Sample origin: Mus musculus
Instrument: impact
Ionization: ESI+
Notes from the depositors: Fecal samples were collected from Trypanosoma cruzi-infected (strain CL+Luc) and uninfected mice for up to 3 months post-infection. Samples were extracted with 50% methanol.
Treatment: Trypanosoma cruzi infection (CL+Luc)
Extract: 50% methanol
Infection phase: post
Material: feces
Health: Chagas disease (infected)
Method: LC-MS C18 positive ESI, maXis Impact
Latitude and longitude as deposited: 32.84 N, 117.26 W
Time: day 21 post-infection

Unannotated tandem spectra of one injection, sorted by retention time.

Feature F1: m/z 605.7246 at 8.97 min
<mz>87.048 103.043 117.094 133.090 157.107 175.136 233.177 313.199 319.137 389.250 447.295 490.295 505.333 519.313 551.302 563.374 603.405 605.726</mz>
<intensity>10 5 11 5 5 9 7 6 5 10 14 6 10 6 5 7 10 100</intensity>

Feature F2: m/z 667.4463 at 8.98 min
<mz>87.048 99.084 103.042 115.080 117.094 133.089 175.135 389.251 447.293 563.378 644.760 645.092 664.092 664.427 664.762 665.086 665.418 665.752</mz>
<intensity>20 23 27 33 60 28 56 28 28 21 23 25 79 100 60 49 38 20</intensity>

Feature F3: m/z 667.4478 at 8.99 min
<mz>87.048 99.085 103.043 117.094 133.091 157.127 175.137 389.251 447.295 505.333 645.087 645.426 651.426 664.094 664.426 664.766 665.088 665.419</mz>
<intensity>30 24 27 47 30 26 41 22 25 24 18 22 19 54 100 50 39 32</intensity>

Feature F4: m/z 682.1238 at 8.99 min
<mz>89.064 99.084 103.044 115.080 117.095 133.090 157.126 175.136 233.177 505.337 620.082 620.425 637.418 678.778 679.113 679.443 679.768 680.094</mz>
<intensity>21 28 22 45 74 35 27 40 39 22 25 23 22 58 100 69 38 24</intensity>

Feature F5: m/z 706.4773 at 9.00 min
<mz>99.084 103.042 115.078 117.096 133.090 157.126 175.136 177.115 233.179 447.293 648.764 649.103 681.443 699.096 699.437 699.767 703.783 704.120</mz>
<intensity>66 29 32 100 80 52 56 36 50 30 48 50 32 36 32 30 51 47</intensity>

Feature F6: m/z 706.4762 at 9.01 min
<mz>87.049 89.064 99.085 115.080 117.095 133.089 157.127 175.136 177.116 233.176 505.331 648.778 649.099 699.097 699.427 699.764 703.458 703.793</mz>
<intensity>47 29 40 44 100 61 31 77 47 26 31 26 29 35 33 31 52 40</intensity>

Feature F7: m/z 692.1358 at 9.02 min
<mz>87.048 99.085 115.080 117.095 133.089 157.127 175.137 177.115 233.180 389.251 447.293 505.336 563.380 634.090 634.428 688.782 689.113 689.445</mz>
<intensity>31 37 30 100 35 23 78 42 39 46 39 36 40 24 39 39 42 43</intensity>

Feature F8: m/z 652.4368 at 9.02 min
<mz>87.049 99.085 115.079 117.094 157.128 175.135 233.176 389.251 447.295 505.333 621.410 630.416 630.746 649.417 649.753 650.085 650.414 650.748</mz>
<intensity>18 17 23 52 22 20 24 20 36 25 18 22 17 100 87 48 58 21</intensity>

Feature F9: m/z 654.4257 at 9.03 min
<mz>99.085 103.043 115.079 117.095 133.089 157.129 175.136 233.179 389.255 405.249 447.291 505.340 563.376 630.081 630.419 630.746 651.414 654.424</mz>
<intensity>6 5 7 7 7 7 8 5 8 5 6 8 6 10 8 5 6 100</intensity>

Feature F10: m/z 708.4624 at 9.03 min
<mz>89.065 99.084 103.042 117.094 133.090 175.138 177.116 233.176 621.415 648.771 649.103 649.442 705.441 705.773 706.113 706.442 706.764 708.465</mz>
<intensity>6 6 5 10 11 12 9 7 6 15 12 7 8 6 6 17 21 100</intensity>

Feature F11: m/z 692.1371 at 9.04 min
<mz>87.049 99.084 115.079 117.094 133.089 157.127 175.136 177.116 233.178 389.253 447.294 505.333 563.374 634.097 634.426 684.429 689.106 689.452</mz>
<intensity>36 43 52 100 45 31 69 32 41 38 51 37 42 34 41 30 42 35</intensity>

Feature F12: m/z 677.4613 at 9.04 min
<mz>89.063 99.084 117.095 133.090 157.125 175.135 177.115 233.179 389.250 447.290 505.334 619.411 619.753 623.399 674.106 674.443 674.775 675.113</mz>
<intensity>43 41 100 45 47 63 26 41 28 36 34 40 31 26 78 83 44 30</intensity>

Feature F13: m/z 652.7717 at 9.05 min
<mz>115.079 117.095 133.090 157.127 175.136 233.177 331.211 389.253 447.295 563.373 621.413 630.419 649.428 649.755 650.091 650.416 650.734 651.071</mz>
<intensity>40 83 44 51 62 38 35 48 50 39 63 40 89 100 86 42 38 45</intensity>

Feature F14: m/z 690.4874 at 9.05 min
<mz>99.084 115.079 117.094 133.089 157.127 175.136 233.178 389.252 447.292 505.331 563.371 634.427 687.074 687.417 687.750 688.110 688.445 688.786</mz>
<intensity>44 43 100 45 36 70 36 39 45 33 30 33 38 30 28 59 57 55</intensity>

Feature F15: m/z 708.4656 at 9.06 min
<mz>115.078 117.096 133.089 144.081 157.127 175.136 177.117 389.249 447.297 505.327 648.774 649.105 699.432 705.450 705.779 706.449 706.764 708.464</mz>
<intensity>7 17 11 8 8 13 7 8 9 7 12 13 10 9 7 24 23 100</intensity>

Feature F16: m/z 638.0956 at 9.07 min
<mz>87.049 99.085 103.043 117.094 157.125 175.137 233.178 371.242 389.252 447.292 505.339 617.407 634.742 635.075 635.144 635.410 635.741 636.058</mz>
<intensity>69 41 66 87 38 77 41 37 64 77 54 37 80 100 52 72 36 33</intensity>

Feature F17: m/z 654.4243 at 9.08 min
<mz>103.044 115.080 117.095 133.090 157.127 175.137 313.203 331.213 389.216 389.251 447.294 505.302 505.336 563.367 621.412 630.408 651.407 654.422</mz>
<intensity>6 8 15 7 7 8 5 6 6 11 16 8 8 8 9 6 5 100</intensity>

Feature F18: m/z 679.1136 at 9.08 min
<mz>89.063 99.084 115.079 117.095 133.090 157.125 175.136 389.251 447.294 505.336 563.372 619.412 676.094 676.427 676.761 677.082 677.410 679.116</mz>
<intensity>10 8 7 16 10 6 11 9 12 9 6 6 7 13 11 16 21 100</intensity>

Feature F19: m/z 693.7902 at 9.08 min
<mz>115.079 117.094 133.090 157.125 175.137 331.208 389.251 447.294 505.341 563.379 621.414 634.096 679.460 690.769 691.103 691.747 692.088 693.790</mz>
<intensity>9 16 8 6 10 6 12 14 9 10 7 6 8 8 6 15 16 100</intensity>

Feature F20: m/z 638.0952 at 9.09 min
<mz>87.049 99.084 103.043 115.079 117.095 175.136 363.166 389.252 447.294 505.334 563.377 634.751 635.083 635.145 635.416 635.735 636.062 636.149</mz>
<intensity>65 32 32 32 74 58 29 67 65 39 29 69 100 48 87 50 28 29</intensity>

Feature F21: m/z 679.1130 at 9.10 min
<mz>89.063 99.085 115.079 117.095 175.137 177.115 331.214 389.251 447.294 505.334 563.379 624.426 676.093 676.428 676.757 677.078 677.408 679.114</mz>
<intensity>7 7 7 14 11 6 8 10 11 9 6 7 10 6 5 17 20 100</intensity>

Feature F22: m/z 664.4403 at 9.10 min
<mz>87.047 115.079 117.095 133.091 144.082 175.136 177.118 389.252 447.292 505.328 609.419 609.752 661.421 661.750 662.087 662.411 662.738 664.438</mz>
<intensity>10 6 17 8 6 8 9 11 12 9 10 7 9 14 8 15 13 100</intensity>

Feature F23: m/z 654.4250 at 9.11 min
<mz>99.085 103.044 117.094 133.090 157.127 175.136 177.115 313.201 389.252 407.190 447.291 505.332 563.348 563.370 581.317 621.415 639.359 654.422</mz>
<intensity>7 8 15 8 9 14 8 7 15 14 14 11 7 7 7 9 6 100</intensity>

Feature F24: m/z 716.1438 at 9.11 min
<mz>99.085 115.080 117.095 133.090 157.125 175.138 233.178 389.254 447.292 505.337 563.373 621.423 693.790 712.785 713.126 713.472 713.787 714.119</mz>
<intensity>39 34 100 37 32 58 49 34 37 33 27 24 25 42 57 41 50 27</intensity>

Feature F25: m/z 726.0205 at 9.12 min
<mz>87.049 99.084 117.095 175.137 186.128 233.179 313.201 331.212 389.253 447.295 505.334 563.378 621.420 679.460 722.805 723.141 723.482 723.815</mz>
<intensity>34 38 100 73 49 43 30 35 68 82 63 59 52 42 72 71 54 32</intensity>

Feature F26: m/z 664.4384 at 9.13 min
<mz>89.065 115.080 117.095 133.090 157.126 175.137 233.181 313.200 389.252 447.294 505.339 563.378 609.414 609.750 661.414 662.413 662.738 664.440</mz>
<intensity>6 7 15 12 8 7 6 6 11 12 11 12 9 7 7 11 10 100</intensity>

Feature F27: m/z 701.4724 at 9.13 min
<mz>99.085 117.095 133.089 157.126 175.136 177.118 233.179 447.290 678.780 679.117 679.450 698.122 698.455 698.782 698.971 699.111 699.476 699.772</mz>
<intensity>14 32 15 18 27 14 15 14 14 19 21 30 51 22 24 21 100 16</intensity>

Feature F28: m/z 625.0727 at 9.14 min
<mz>87.048 99.084 103.043 117.095 133.089 175.137 233.180 313.202 331.213 377.184 389.250 403.231 447.295 505.336 563.374 621.420 622.030 625.074</mz>
<intensity>7 6 9 15 6 10 6 5 8 5 13 7 14 10 10 7 7 100</intensity>

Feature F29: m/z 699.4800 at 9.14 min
<mz>99.084 117.095 133.090 157.127 175.138 177.115 447.295 638.767 639.097 639.431 678.788 695.779 696.216 696.452 696.733 697.450 697.780 699.479</mz>
<intensity>31 50 23 21 35 21 23 38 23 21 25 27 39 34 34 27 23 100</intensity>

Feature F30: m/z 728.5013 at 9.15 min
<mz>99.084 115.080 117.095 157.126 175.136 186.128 233.178 331.212 389.253 447.295 505.336 563.377 621.420 679.462 725.458 726.112 726.789 728.500</mz>
<intensity>3 3 9 3 6 4 3 3 7 7 5 6 6 5 3 3 4 100</intensity>

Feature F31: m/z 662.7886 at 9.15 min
<mz>89.064 115.079 117.096 133.090 157.125 175.136 389.255 433.265 447.295 462.282 505.335 563.379 611.361 621.421 659.090 659.432 659.763 660.443</mz>
<intensity>38 32 96 50 37 75 78 36 100 42 60 58 43 47 42 72 56 40</intensity>

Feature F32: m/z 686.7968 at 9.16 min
<mz>89.064 117.095 157.126 175.137 389.255 505.335 624.423 651.431 664.100 664.441 683.442 683.779 684.108 684.446 684.760 684.961 685.097 685.213</mz>
<intensity>33 98 28 48 30 28 28 26 36 33 100 73 62 61 47 78 28 96</intensity>

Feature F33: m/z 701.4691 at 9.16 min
<mz>103.043 115.078 117.095 133.090 175.136 233.180 389.254 447.292 639.775 678.784 679.120 679.455 698.122 698.462 698.793 699.119 699.476 699.771</mz>
<intensity>24 26 57 32 54 22 19 23 20 26 24 18 52 100 53 32 99 22</intensity>

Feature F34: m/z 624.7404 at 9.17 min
<mz>99.085 103.042 115.079 117.096 133.089 157.124 175.136 233.176 389.254 432.256 447.296 461.284 505.340 563.381 621.414 621.655 622.025 624.737</mz>
<intensity>8 12 9 17 7 7 12 6 19 7 19 7 13 14 24 6 7 100</intensity>

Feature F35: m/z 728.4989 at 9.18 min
<mz>99.085 115.079 117.095 157.126 175.136 186.128 233.178 313.200 389.252 447.295 505.336 563.379 621.419 668.452 679.463 726.113 726.787 728.499</mz>
<intensity>4 3 8 3 5 4 4 3 8 7 7 7 5 3 4 3 5 100</intensity>

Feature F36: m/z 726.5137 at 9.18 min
<mz>99.084 115.079 117.095 133.090 157.111 157.125 175.137 177.116 186.130 233.179 313.201 389.252 447.294 505.334 563.378 621.422 668.449 679.461</mz>
<intensity>47 38 100 50 22 31 78 23 27 48 28 63 80 76 63 46 23 40</intensity>

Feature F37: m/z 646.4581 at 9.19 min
<mz>115.079 117.095 133.090 175.136 371.240 389.251 393.210 447.294 505.335 563.377 620.415 621.416 643.053 643.393 643.721 644.087 644.419 644.754</mz>
<intensity>18 61 27 32 17 38 22 39 46 23 18 25 20 35 17 100 100 70</intensity>

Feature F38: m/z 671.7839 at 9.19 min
<mz>103.045 115.078 117.095 133.089 157.127 175.137 389.255 505.328 649.426 649.766 650.092 668.434 668.764 669.100 669.431 669.765 669.931 670.088</mz>
<intensity>10 8 17 9 8 13 8 7 9 11 11 10 30 30 100 8 58 11</intensity>

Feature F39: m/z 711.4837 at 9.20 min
<mz>87.049 89.063 99.085 115.080 117.095 133.090 157.125 175.136 177.116 233.178 447.292 653.435 653.777 704.107 708.132 708.466 708.795 709.460</mz>
<intensity>41 33 46 38 100 47 33 56 42 40 38 28 35 27 65 65 27 33</intensity>

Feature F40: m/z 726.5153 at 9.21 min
<mz>87.048 89.064 99.085 115.079 117.095 133.089 157.126 175.137 186.127 233.179 389.254 447.295 505.334 563.378 621.418 679.464 723.472 724.784</mz>
<intensity>28 22 29 33 100 39 46 72 27 38 49 56 55 44 37 37 29 23</intensity>

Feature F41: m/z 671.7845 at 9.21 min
<mz>99.085 115.079 117.094 133.090 157.127 175.136 447.295 505.338 563.377 649.423 649.767 668.424 668.767 669.105 669.432 669.767 669.933 670.091</mz>
<intensity>8 10 15 7 8 10 8 6 10 8 11 9 25 24 100 13 67 9</intensity>

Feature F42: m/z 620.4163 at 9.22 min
<mz>89.064 99.085 117.095 133.089 157.126 175.136 313.200 331.212 367.226 371.242 389.253 425.262 447.295 448.300 505.336 563.383 595.369 620.412</mz>
<intensity>4 7 11 6 5 7 6 5 5 4 9 4 12 4 8 5 6 100</intensity>

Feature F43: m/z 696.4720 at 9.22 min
<mz>87.048 89.065 99.084 115.080 117.095 133.090 157.126 175.137 177.115 233.177 447.291 639.103 681.440 693.107 693.453 693.790 694.126 696.464</mz>
<intensity>39 32 40 32 88 82 32 100 44 34 35 30 34 32 99 61 78 61</intensity>

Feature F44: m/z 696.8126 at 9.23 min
<mz>89.064 99.084 115.079 117.096 133.090 157.127 175.137 177.117 233.179 374.230 389.247 447.294 505.333 681.451 693.451 693.788 694.123 694.443</mz>
<intensity>52 43 48 100 84 44 80 42 45 27 39 27 40 27 60 80 60 32</intensity>

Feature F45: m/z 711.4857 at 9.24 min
<mz>89.064 99.084 115.080 117.095 133.089 157.126 175.136 177.116 233.176 447.294 505.334 563.380 621.420 707.789 708.134 708.466 708.796 709.453</mz>
<intensity>39 59 32 100 79 46 85 28 27 25 32 27 26 39 78 56 41 30</intensity>

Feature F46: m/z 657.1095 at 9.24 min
<mz>115.079 117.095 133.090 175.136 233.178 389.253 447.295 505.335 563.376 621.421 634.760 635.096 653.753 654.088 654.427 654.766 655.092 655.413</mz>
<intensity>32 45 27 40 32 50 43 35 31 29 36 46 28 100 84 48 32 45</intensity>

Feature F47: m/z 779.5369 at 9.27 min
<mz>117.095 157.126 175.137 433.281 447.295 491.323 505.339 549.363 563.381 665.450 679.466 723.491 776.178 776.513 776.848 777.180 777.513 779.538</mz>
<intensity>8 5 6 5 7 4 6 4 5 5 4 5 33 40 31 14 8 100</intensity>

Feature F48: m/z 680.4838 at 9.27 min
<mz>89.064 117.096 133.090 157.125 175.137 177.116 233.179 389.251 405.248 447.296 463.289 505.332 677.079 677.410 677.749 678.099 678.445 678.781</mz>
<intensity>39 94 60 33 60 32 32 35 34 48 36 48 55 92 40 47 42 100</intensity>

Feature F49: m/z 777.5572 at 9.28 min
<mz>99.085 117.095 133.090 157.127 175.137 186.130 233.179 389.255 433.281 447.296 491.318 505.341 549.363 563.378 607.402 665.448 723.488 775.833</mz>
<intensity>55 100 39 58 74 41 46 45 43 49 47 50 36 35 43 49 43 39</intensity>

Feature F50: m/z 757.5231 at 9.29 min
<mz>99.085 115.079 117.095 133.090 157.108 157.126 175.137 186.127 233.178 389.254 447.295 467.309 505.337 563.379 621.420 679.460 737.502 757.522</mz>
<intensity>6 6 20 5 7 6 12 6 8 13 13 5 13 11 9 7 8 100</intensity>

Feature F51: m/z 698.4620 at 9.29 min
<mz>99.084 117.096 133.090 144.081 157.126 175.137 389.254 447.294 505.335 563.373 621.416 679.459 695.443 695.966 696.223 696.431 696.749 698.464</mz>
<intensity>6 13 6 6 8 10 6 10 9 6 6 5 7 6 8 10 10 100</intensity>

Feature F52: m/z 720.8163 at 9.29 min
<mz>87.049 99.085 115.079 117.095 133.090 157.126 175.137 233.178 371.240 447.287 698.129 698.462 698.796 717.463 717.793 718.137 718.458 718.779</mz>
<intensity>29 65 40 100 53 47 86 48 28 43 43 55 37 65 91 52 53 55</intensity>

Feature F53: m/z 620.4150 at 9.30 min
<mz>99.084 115.078 117.095 133.090 157.126 175.135 177.120 233.179 313.204 331.210 389.252 421.246 447.293 505.336 506.341 563.381 595.367 620.412</mz>
<intensity>8 7 13 7 6 13 6 6 7 5 13 5 16 13 5 9 5 100</intensity>

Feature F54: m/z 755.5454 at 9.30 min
<mz>99.084 115.079 117.095 133.090 157.126 175.137 186.129 233.178 389.254 447.294 505.336 563.380 621.419 679.463 737.505 751.822 752.156 752.489</mz>
<intensity>30 33 100 25 35 80 31 53 59 72 66 60 49 42 37 40 46 34</intensity>

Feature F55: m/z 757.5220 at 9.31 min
<mz>99.084 117.095 133.090 157.127 175.136 186.128 233.178 331.212 389.252 447.293 467.310 505.334 563.379 564.381 621.420 679.463 737.503 757.521</mz>
<intensity>4 11 3 5 9 5 5 3 9 11 3 11 11 3 8 7 7 100</intensity>

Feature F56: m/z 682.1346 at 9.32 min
<mz>99.084 115.079 117.095 133.090 157.127 175.137 233.177 389.253 447.296 505.334 563.375 611.359 621.421 678.443 678.775 679.112 679.458 680.473</mz>
<intensity>46 38 100 46 36 69 26 52 60 50 40 25 36 31 66 47 50 24</intensity>

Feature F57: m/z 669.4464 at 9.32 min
<mz>87.049 115.079 117.095 133.089 175.139 233.177 389.253 440.272 447.294 505.336 563.377 621.418 651.432 666.079 666.423 667.079 667.417 669.443</mz>
<intensity>8 5 19 8 11 7 8 5 9 8 8 7 5 6 6 7 10 100</intensity>

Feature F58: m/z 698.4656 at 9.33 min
<mz>87.048 99.085 115.079 117.095 175.137 233.178 389.252 447.295 505.338 563.375 621.413 695.445 695.969 696.218 696.427 696.471 696.762 698.460</mz>
<intensity>6 8 8 14 10 4 8 11 6 8 6 6 6 9 12 11 16 100</intensity>

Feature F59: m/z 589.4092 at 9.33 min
<mz>87.049 115.078 117.095 157.124 175.136 313.198 331.215 371.247 389.254 391.231 438.293 447.293 449.276 503.328 505.343 563.375 586.718 587.885</mz>
<intensity>31 34 41 28 36 40 50 31 80 29 28 100 40 26 43 41 26 27</intensity>

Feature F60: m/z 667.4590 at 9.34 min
<mz>87.048 99.083 115.079 117.095 133.090 157.126 175.137 177.117 233.175 313.202 331.210 389.252 447.296 505.336 563.379 621.413 664.106 664.438</mz>
<intensity>48 25 25 100 55 38 64 36 27 25 27 65 67 52 44 41 43 86</intensity>

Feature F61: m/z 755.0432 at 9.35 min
<mz>99.085 115.080 117.095 157.109 157.125 175.137 186.128 233.179 389.253 447.294 505.335 506.340 563.378 621.419 679.459 737.501 751.486 751.819</mz>
<intensity>30 32 100 34 52 87 34 51 69 78 73 30 73 50 47 39 36 55</intensity>

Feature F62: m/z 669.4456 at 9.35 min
<mz>99.085 115.079 117.095 133.089 175.137 313.201 371.242 389.252 393.212 447.293 498.312 505.335 506.341 563.376 621.420 667.078 667.404 669.444</mz>
<intensity>7 5 19 7 11 5 6 11 6 13 6 15 6 14 10 7 11 100</intensity>

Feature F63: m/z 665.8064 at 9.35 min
<mz>87.048 99.085 117.095 133.090 175.137 389.250 393.212 447.291 469.296 505.335 563.379 621.420 662.405 662.739 663.072 663.433 663.768 664.101</mz>
<intensity>18 16 38 19 31 31 19 30 15 30 21 24 19 28 24 87 100 62</intensity>

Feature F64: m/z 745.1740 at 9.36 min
<mz>87.048 99.084 115.079 117.095 133.090 157.127 175.137 177.116 233.179 389.252 447.293 505.337 563.378 621.416 679.462 741.815 742.480 745.183</mz>
<intensity>26 35 35 100 41 51 60 28 51 39 42 41 34 34 38 30 26 55</intensity>

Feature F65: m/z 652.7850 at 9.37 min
<mz>87.048 89.063 117.094 133.089 144.082 157.125 175.136 233.178 313.200 331.212 389.253 447.292 505.335 563.377 621.419 649.429 649.761 650.099</mz>
<intensity>34 44 100 70 34 54 97 39 34 44 86 87 80 69 36 63 54 34</intensity>

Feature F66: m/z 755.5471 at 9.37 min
<mz>99.085 115.080 117.095 157.107 157.127 175.137 186.127 233.178 389.254 447.294 505.338 563.379 564.382 621.419 679.462 732.150 732.484 737.500</mz>
<intensity>36 34 100 32 38 85 38 45 61 86 69 64 26 69 49 25 27 39</intensity>

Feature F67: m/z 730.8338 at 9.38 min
<mz>87.049 89.065 99.084 115.079 117.094 133.090 157.126 175.138 177.117 233.177 447.290 563.365 727.136 727.477 727.810 728.146 728.496 729.003</mz>
<intensity>49 27 53 39 100 56 44 68 44 41 29 30 36 92 62 57 79 63</intensity>

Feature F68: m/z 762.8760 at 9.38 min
<mz>117.095 175.137 233.180 380.249 389.253 409.271 438.290 447.295 467.312 496.333 505.335 525.352 563.378 621.418 679.461 737.501 759.027 759.524</mz>
<intensity>100 88 60 44 71 66 68 74 65 66 65 54 70 62 64 63 71 54</intensity>

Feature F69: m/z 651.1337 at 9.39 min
<mz>115.079 117.095 133.090 175.137 389.253 447.292 505.331 563.373 621.418 625.090 639.394 648.058 648.438 648.692 648.756 648.938 649.091 649.427</mz>
<intensity>22 47 22 31 51 42 50 36 23 19 22 30 32 41 100 20 94 72</intensity>

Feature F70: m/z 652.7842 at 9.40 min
<mz>87.048 99.084 117.095 133.090 175.136 331.212 360.215 389.251 447.293 505.332 523.307 563.377 621.416 639.394 649.095 649.427 649.763 650.096</mz>
<intensity>27 41 85 46 57 30 27 76 100 63 33 61 47 37 53 98 62 28</intensity>

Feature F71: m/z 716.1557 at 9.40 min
<mz>87.049 89.063 99.085 115.079 117.095 133.090 157.126 175.137 177.115 233.178 535.343 711.450 712.464 712.801 713.138 713.475 713.795 714.453</mz>
<intensity>47 48 55 49 90 70 60 92 38 35 32 34 52 94 100 79 36 33</intensity>

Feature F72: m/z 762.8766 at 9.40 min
<mz>117.095 157.125 175.136 380.249 389.254 409.269 438.289 447.293 467.311 496.331 505.335 525.351 563.378 621.422 679.460 737.501 759.023 759.527</mz>
<intensity>100 48 84 43 53 78 66 77 64 52 66 45 51 63 57 63 51 47</intensity>

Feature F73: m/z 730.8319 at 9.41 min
<mz>99.085 115.079 117.095 133.090 157.127 175.136 177.116 233.178 447.292 505.333 563.376 621.417 727.138 727.474 727.809 728.141 728.493 728.994</mz>
<intensity>25 31 68 61 29 56 28 30 24 21 22 23 66 100 70 27 48 38</intensity>

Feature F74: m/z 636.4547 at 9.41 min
<mz>89.064 117.095 133.090 175.136 233.175 363.202 389.250 396.244 447.293 483.305 505.333 537.326 563.377 595.367 621.418 634.081 634.416 634.751</mz>
<intensity>28 91 44 70 28 35 60 28 97 33 69 31 60 35 50 72 90 100</intensity>
